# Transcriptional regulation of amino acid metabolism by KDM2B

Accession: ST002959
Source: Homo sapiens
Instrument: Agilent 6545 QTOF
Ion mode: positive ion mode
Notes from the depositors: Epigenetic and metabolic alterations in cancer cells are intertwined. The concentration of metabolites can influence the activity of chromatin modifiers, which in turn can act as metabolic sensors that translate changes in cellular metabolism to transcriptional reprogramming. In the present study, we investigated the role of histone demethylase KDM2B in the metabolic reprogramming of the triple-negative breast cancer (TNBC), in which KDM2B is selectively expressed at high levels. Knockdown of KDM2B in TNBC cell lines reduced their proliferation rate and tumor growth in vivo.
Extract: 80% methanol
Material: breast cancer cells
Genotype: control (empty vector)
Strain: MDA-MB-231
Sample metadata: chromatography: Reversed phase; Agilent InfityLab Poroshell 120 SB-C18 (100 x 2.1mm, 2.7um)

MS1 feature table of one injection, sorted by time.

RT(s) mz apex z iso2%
3 104.1072 3.3e5 - -
7 173.0283 7.1e5 - -
11 104.0707 2.1e5 - -
15 178.9630 4.8e5 - -
17 153.9920 1.5e5 - -
20 104.1071 2.5e5 - -
47 87.0808 1.6e5 - -
50 104.1071 2.8e5 - -
52 104.0707 1.8e5 - -
58 302.1394 2.8e5 - -
58 125.0389 2.4e5 - -
58 111.0232 1.8e5 - -
58 303.1476 1.6e5 - -
59 307.6520 5.8e5 - -
59 245.0814 4.1e5 - -
59 246.0890 3.4e5 - -
59 343.1438 2.1e5 - -
59 217.2019 2.0e5 - -
59 104.0707 1.7e5 - -
59 174.1358 1.4e6 2 -
59 183.1409 5.6e5 2 -
59 291.6393 5.5e5 - -
59 200.7655 4.3e5 - -
59 287.1746 3.3e5 - -
60 102.6170 8.7e5 - -
60 94.1038 4.1e5 - -
60 230.1167 3.1e5 - -
60 136.6017 2.3e5 - -
60 158.1536 1.5e5 - -
61 271.1974 8.6e5 1 16
61 85.5907 3.9e5 - -
61 344.0967 3.5e5 - -
61 202.1908 3.4e5 - -
61 254.0832 1.9e5 - -
61 145.6071 1.4e6 - -
61 230.9658 1.4e6 1 -
61 248.9763 1.1e6 - -
61 214.9880 8.3e5 1 -
61 328.1196 8.3e5 1 26
61 286.9578 7.3e5 - -
61 263.9409 5.4e5 - -
61 158.0122 3.7e5 - -
61 330.9298 3.6e5 - -
61 300.9737 3.5e5 - -
61 277.9561 3.4e5 - -
61 400.9375 3.4e5 - -
61 262.9918 3.3e5 - -
61 346.9783 3.2e5 - -
61 332.9628 3.2e5 - -
61 325.6268 3.1e5 2 -
61 348.9405 3.0e5 - -
61 344.9460 2.9e5 - -
61 414.9539 2.7e5 - -
61 385.1772 2.3e5 - -
61 314.9524 2.2e5 - -
61 232.1800 2.2e5 - -
61 182.9615 2.0e5 - -
61 217.9505 2.0e5 - -
61 304.9685 2.0e5 - -
61 198.9393 2.0e5 - -
61 235.9455 1.9e5 - -
61 301.9739 1.8e5 - -
61 249.9250 1.8e5 - -
61 241.9987 1.5e5 - -
62 153.0065 1.2e6 - -
62 110.0086 1.2e6 - -
62 88.9906 1.1e6 - -
62 114.9875 1.1e6 - -
62 181.0012 9.1e5 - -
62 161.0289 8.6e5 - -
62 172.9785 7.8e5 - -
62 146.0296 7.5e5 - -
62 200.9726 6.7e5 - -
62 125.9861 6.2e5 - -
62 140.9519 5.2e5 - -
62 174.9750 5.0e5 - -
62 156.0137 4.0e5 - -
62 195.0169 3.9e5 - -
62 180.0400 3.6e5 - -
62 176.9740 3.4e5 - -
62 144.9474 3.0e5 - -
62 109.0346 2.8e5 - -
62 287.9583 2.6e5 - -
62 201.9730 2.2e5 - -
62 93.0218 2.0e5 - -
62 171.9914 1.7e5 - -
62 202.9703 1.6e5 - -
62 173.1700 1.6e5 - -
62 193.0190 1.6e5 - -
63 282.9750 9.7e5 1 -
63 266.9269 7.5e5 - -
63 305.1468 6.0e5 - -
63 160.0449 5.9e5 - -
63 268.9598 1.3e6 - -
63 402.9012 7.8e5 - -
63 334.9137 7.4e5 - -
63 320.9337 6.3e5 - -
63 470.8890 6.0e5 - -
63 170.9573 4.6e5 - -
63 456.9076 4.2e5 - -
63 270.9571 4.0e5 - -
63 184.9728 3.2e5 - -
64 206.9540 1.4e6 - -
64 522.8985 1.3e6 - -
64 590.8856 1.2e6 - -
64 205.9568 1.2e6 - -
64 658.8724 1.0e6 - -
64 726.8596 8.7e5 - -
64 794.8491 7.8e5 - -
64 600.2831 6.9e5 - -
64 606.8621 5.3e5 - -
64 225.2041 4.1e5 - -
64 840.8391 3.0e5 - -
64 345.3323 2.9e5 - -
65 718.8354 1.4e6 - -
65 492.8815 1.4e6 - -
65 406.9485 1.2e6 - -
65 168.1468 1.1e6 - -
65 193.1307 8.0e5 - -
65 760.3537 2.7e5 - -
65 293.1503 2.5e5 - -
65 259.2482 1.8e5 - -
65 786.8225 1.2e6 - -
65 191.0759 4.7e5 - -
65 629.8587 3.6e5 - -
65 82.0268 1.9e5 - -
65 236.0711 1.7e5 - -
66 218.1860 1.4e6 - -
66 251.1591 9.7e5 - -
66 435.3979 5.6e5 - -
66 115.0366 5.2e5 - -
66 160.1805 4.8e5 - -
66 263.1458 4.4e5 - -
66 441.2972 4.1e5 - -
66 275.2432 2.2e5 - -
67 84.0812 1.3e6 - -
67 186.9116 1.0e6 - -
67 124.9375 9.4e5 - -
67 144.9521 5.6e5 - -
67 166.9340 4.0e5 - -
67 406.7932 1.5e6 - -
67 534.7361 6.5e5 - -
67 598.6606 5.0e5 - -
70 614.5995 1.2e6 - -
70 618.5951 9.5e5 - -
70 582.6654 8.6e5 - -
70 792.4694 8.5e5 - -
70 674.5550 7.8e5 - -
70 790.4705 7.6e5 - -
70 734.5098 7.5e5 - -
70 676.5527 7.0e5 - -
70 114.8927 6.9e5 - -
70 89.1077 5.8e5 - -
70 794.4673 5.5e5 - -
70 736.5064 5.1e5 - -
70 668.5220 4.5e5 - -
70 286.7711 4.2e5 - -
70 620.5465 3.9e5 - -
70 646.5698 3.6e5 - -
70 848.4318 3.3e5 - -
70 678.5500 3.2e5 - -
70 346.7270 3.0e5 - -
70 619.5794 2.6e5 - -
70 638.6271 2.5e5 - -
70 866.4159 2.3e5 - -
70 170.8540 2.2e5 - -
70 708.5211 1.9e5 - -
71 516.6744 1.4e6 - -
71 336.8321 1.4e6 - -
71 406.7928 1.3e6 - -
71 298.8174 1.3e6 - -
71 560.6367 1.3e6 - -
71 356.7762 1.3e6 - -
71 524.7060 1.3e6 - -
71 574.6322 1.2e6 - -
71 414.7341 1.2e6 - -
71 156.8771 1.2e6 - -
71 472.6942 1.1e6 - -
71 354.7791 1.1e6 - -
71 296.0647 1.1e6 - -
71 464.7517 1.1e6 - -
71 512.6809 1.0e6 - -
71 193.1308 9.7e5 - -
71 308.2171 9.1e5 - -
71 526.7038 8.9e5 - -
71 530.6525 8.8e5 - -
71 412.7379 8.5e5 - -
71 630.5950 8.2e5 - -
71 554.6455 8.2e5 - -
71 474.6903 8.1e5 - -
71 186.9115 8.0e5 - -
71 564.5837 7.8e5 - -
71 278.9217 7.7e5 - -
71 106.9506 7.7e5 - -
71 522.7097 7.5e5 - -
71 470.6957 7.4e5 - -
71 584.6617 7.4e5 - -
71 690.5540 7.3e5 - -
71 532.6494 7.3e5 - -
71 244.8694 7.1e5 - -
71 742.5434 6.8e5 - -
71 416.7314 6.3e5 - -
71 612.6035 6.3e5 - -
71 672.5601 6.2e5 - -
71 588.6103 6.2e5 - -
71 288.7678 6.0e5 - -
71 640.6256 6.0e5 - -
71 302.8283 5.9e5 - -
71 544.6152 5.4e5 - -
71 732.5126 5.2e5 - -
71 251.1592 5.2e5 - -
71 590.6076 5.0e5 - -
71 642.6238 5.0e5 - -
71 580.6695 5.0e5 - -
71 150.0133 4.6e5 - -
71 100.9172 4.5e5 - -
71 730.5173 4.3e5 - -
71 786.4362 4.2e5 - -
71 706.5265 4.2e5 - -
71 528.6560 4.0e5 - -
71 698.5826 3.9e5 - -
71 304.8256 3.4e5 - -
71 404.6846 3.3e5 - -
71 441.2966 3.2e5 - -
71 700.5786 2.8e5 - -
71 766.4782 2.4e5 - -
71 704.5258 2.1e5 - -
71 204.9218 2.1e5 - -
71 722.4872 2.0e5 - -
71 378.7754 1.4e6 - -
71 782.4406 1.4e6 - -
71 266.0098 1.4e6 - -
71 338.0493 1.3e6 - -
71 486.6567 1.2e6 - -
71 447.8367 1.2e6 - -
71 306.9569 1.2e6 - -
71 506.6260 1.2e6 - -
71 604.5707 1.2e6 - -
71 780.4441 1.2e6 - -
71 504.6282 1.1e6 - -
71 366.9125 1.0e6 - -
71 632.5950 1.0e6 - -
71 157.1696 9.9e5 - -
71 784.4368 9.9e5 - -
71 308.9535 9.9e5 - -
71 666.5235 9.1e5 - -
71 364.9151 9.0e5 - -
71 505.7955 8.8e5 - -
71 610.5619 7.9e5 - -
71 271.0395 7.8e5 - -
71 664.5259 7.5e5 - -
71 562.5871 7.3e5 - -
71 622.5436 7.2e5 - -
71 634.5908 6.8e5 - -
71 798.4146 6.8e5 - -
71 225.0341 6.7e5 - -
71 316.9859 6.7e5 - -
71 688.5540 6.4e5 - -
71 424.8709 6.2e5 - -
71 778.4474 5.6e5 - -
71 328.9977 5.5e5 - -
71 692.5495 5.4e5 - -
71 662.5281 5.4e5 - -
71 197.1004 5.3e5 - -
71 846.4370 5.0e5 - -
71 800.4105 4.9e5 - -
71 381.9272 4.8e5 - -
71 128.0316 4.8e5 - -
71 435.3976 4.7e5 - -
71 401.9121 4.5e5 - -
71 124.0368 4.4e5 - -
71 337.9044 4.0e5 - -
71 840.4462 3.7e5 - -
71 602.5734 3.5e5 - -
71 343.8607 3.1e5 - -
71 670.5619 2.8e5 - -
72 389.8783 1.3e6 - -
72 151.0474 1.3e6 - -
72 376.9277 1.2e6 - -
72 378.9239 1.1e6 - -
72 445.8399 1.1e6 - -
72 189.1342 1.0e6 - -
72 509.8374 8.1e5 - -
72 451.8783 8.1e5 - -
72 106.0499 8.0e5 - -
72 368.9563 7.3e5 - -
72 250.9950 7.1e5 - -
72 494.8412 6.7e5 - -
72 155.0423 6.3e5 - -
72 344.8439 6.1e5 - -
72 379.9298 5.8e5 - -
72 402.8025 5.3e5 - -
72 345.8968 4.7e5 - -
72 426.9157 4.6e5 - -
72 492.8447 4.3e5 - -
72 355.9456 4.1e5 - -
72 556.8411 4.0e5 - -
72 399.9062 4.0e5 - -
72 246.1803 3.6e5 - -
72 397.9103 2.7e5 - -
72 428.9126 2.6e5 - -
72 396.0088 2.5e5 - -
72 370.9542 2.5e5 - -
73 449.8808 1.4e6 - -
73 289.0164 1.3e6 - -
73 134.0446 1.2e6 - -
73 284.8880 1.1e6 - -
73 283.9877 9.3e5 - -
73 229.9794 6.7e5 - -
73 393.9201 6.7e5 - -
73 438.9281 6.3e5 - -
73 399.1441 5.9e5 - -
73 341.9464 5.4e5 - -
73 430.9576 4.9e5 - -
73 349.1214 4.2e5 - -
73 407.8962 4.1e5 - -
73 347.9949 4.0e5 - -
73 330.8937 3.9e5 - -
73 375.0898 3.6e5 - -
73 297.9669 3.2e5 - -
73 513.8788 3.2e5 - -
73 353.1073 2.7e5 - -
73 571.8372 2.6e5 - -
73 216.0626 2.6e5 - -
73 441.9304 2.5e5 - -
73 498.8833 2.3e5 - -
73 326.9726 2.1e5 - -
73 361.0582 1.4e6 1 -
73 573.8822 1.2e6 - -
73 372.0868 1.1e6 - -
73 327.9561 1.1e6 - -
73 349.9379 9.6e5 - -
73 502.9989 9.3e5 - -
73 205.0678 9.3e5 - -
73 511.8823 9.2e5 - -
73 100.9886 8.1e5 - -
73 481.0172 7.9e5 - -
73 524.9823 7.8e5 - -
73 440.8227 7.0e5 - -
73 459.0354 6.7e5 - -
73 301.0283 6.6e5 - -
73 336.8383 6.3e5 - -
73 124.9374 6.1e5 - -
73 693.8401 5.3e5 - -
73 498.7820 5.3e5 - -
73 644.9412 5.2e5 - -
73 408.9747 5.1e5 - -
73 622.9565 4.8e5 - -
73 252.1072 4.7e5 - -
73 569.8400 4.6e5 - -
73 445.9715 4.3e5 - -
73 139.0859 4.2e5 - -
73 469.8969 4.2e5 - -
73 631.8395 4.2e5 - -
73 386.9928 4.1e5 - -
73 578.9948 3.9e5 - -
73 500.7794 3.7e5 - -
73 322.1096 3.2e5 - -
73 500.9285 3.1e5 - -
73 496.8862 3.1e5 - -
73 582.9388 3.0e5 - -
73 394.7971 2.9e5 - -
73 423.9902 2.7e5 - -
73 238.0442 2.4e5 - -
73 458.0076 2.3e5 - -
73 333.0636 2.3e5 - -
73 300.8620 2.2e5 - -
73 230.9634 1.8e5 - -
73 492.0449 1.6e5 - -
74 551.9000 1.4e6 - -
74 360.8826 1.3e6 - -
74 350.1045 1.1e6 - -
74 529.9173 9.3e5 - -
74 116.9947 8.2e5 - -
74 87.0444 7.6e5 - -
74 254.1489 7.4e5 - -
74 502.8241 7.3e5 - -
74 442.9700 7.0e5 - -
74 305.9741 6.6e5 - -
74 437.0527 6.4e5 - -
74 420.9874 5.1e5 - -
74 317.0943 5.1e5 - -
74 671.8576 4.6e5 - -
74 400.0494 4.4e5 - -
74 600.9744 4.3e5 - -
74 94.0653 4.3e5 - -
74 622.7828 4.1e5 - -
74 458.8595 3.8e5 - -
74 97.0287 3.7e5 - -
74 600.7994 3.3e5 - -
74 560.7814 2.8e5 - -
74 378.0685 2.7e5 - -
74 244.8957 2.6e5 - -
74 527.8551 2.5e5 - -
74 316.1104 2.5e5 - -
74 110.0601 2.4e5 - -
74 520.0096 2.3e5 - -
74 558.7373 2.2e5 - -
74 589.8546 2.1e5 - -
74 396.9430 2.0e5 - -
